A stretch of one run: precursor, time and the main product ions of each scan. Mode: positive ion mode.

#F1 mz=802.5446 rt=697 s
strong (>30%): 802.546
weak (<5%): 757.470 117.091

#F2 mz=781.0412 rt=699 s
strong (>30%): 781.036
weak (<5%): 778.051 713.445 669.429 643.539

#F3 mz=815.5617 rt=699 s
strong (>30%): 815.557
medium (5-30%): 277.219
weak (<5%): 781.042 625.396

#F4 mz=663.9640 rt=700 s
strong (>30%): 663.965
medium (5-30%): 661.452 597.480 581.388 277.211 233.190

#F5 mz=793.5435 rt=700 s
strong (>30%): 793.544
medium (5-30%): 713.441
weak (<5%): 791.573 791.075 759.026 714.448 670.421 669.423 625.396 277.217 233.191

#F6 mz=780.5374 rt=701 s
strong (>30%): 780.536
medium (5-30%): 713.442
weak (<5%): 644.529 643.543

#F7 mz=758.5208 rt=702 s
strong (>30%): 758.522
weak (<5%): 713.440 669.418 644.530 625.398 581.369

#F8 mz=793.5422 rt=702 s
strong (>30%): 793.543
weak (<5%): 791.572 759.032 758.527 757.471 715.436 713.445 669.414 537.339 407.205 277.217

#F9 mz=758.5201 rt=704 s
strong (>30%): 758.520
weak (<5%): 713.444 233.192

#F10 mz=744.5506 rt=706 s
strong (>30%): 744.551
medium (5-30%): 461.290 460.282

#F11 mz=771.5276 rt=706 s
strong (>30%): 771.529
weak (<5%): 769.056 737.025 736.513 714.466 713.447 669.414 625.392 581.360 451.228 226.955

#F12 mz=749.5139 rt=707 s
strong (>30%): 749.517
medium (5-30%): 747.558 746.555
weak (<5%): 745.553 670.426 669.420 625.395 581.359 537.344

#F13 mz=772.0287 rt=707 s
strong (>30%): 772.030
weak (<5%): 737.019 736.499 355.070

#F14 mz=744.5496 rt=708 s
strong (>30%): 744.552
medium (5-30%): 669.413 625.388 461.285 460.282 277.213
weak (<5%): 713.453 581.368 537.343

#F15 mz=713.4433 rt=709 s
strong (>30%): 713.446
weak (<5%): 625.401 233.191

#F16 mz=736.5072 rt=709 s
strong (>30%): 736.509
medium (5-30%): 670.422 669.420
weak (<5%): 233.189

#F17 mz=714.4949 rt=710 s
strong (>30%): 714.495
weak (<5%): 670.422 669.417 625.392 581.378 537.335 226.952

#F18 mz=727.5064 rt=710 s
strong (>30%): 727.504
medium (5-30%): 686.431 685.435 625.391 581.374
weak (<5%): 725.475

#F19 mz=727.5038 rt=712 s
strong (>30%): 727.502
medium (5-30%): 685.444
weak (<5%): 713.443 686.433 669.413 626.397 625.390 581.365

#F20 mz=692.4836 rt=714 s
strong (>30%): 692.483
medium (5-30%): 625.398
weak (<5%): 582.369 581.360

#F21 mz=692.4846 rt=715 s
strong (>30%): 692.483
weak (<5%): 633.509 625.395 581.380 537.340 463.350 277.214 165.089

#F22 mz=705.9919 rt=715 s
strong (>30%): 705.992
medium (5-30%): 625.395
weak (<5%): 704.442 626.418 538.342 403.256 355.072 345.163 278.226

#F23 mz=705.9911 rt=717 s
strong (>30%): 705.993
medium (5-30%): 625.399 581.372
weak (<5%): 704.423 669.414 582.362 537.331 493.309 403.264 277.215 226.946 223.065

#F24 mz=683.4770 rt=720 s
strong (>30%): 683.481
medium (5-30%): 625.386 327.229
weak (<5%): 399.324

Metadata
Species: Homo sapiens
Instrument: maXis
Preparation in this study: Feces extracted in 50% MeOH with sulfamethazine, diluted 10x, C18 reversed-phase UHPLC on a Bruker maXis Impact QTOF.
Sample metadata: clinical group: HIV infection with opioid and methamphetamine addiction; material: feces; treatment: with buffer; extract: 50% methanol; method: C18 RP-UHPLC, Bruker maXis Impact
Study: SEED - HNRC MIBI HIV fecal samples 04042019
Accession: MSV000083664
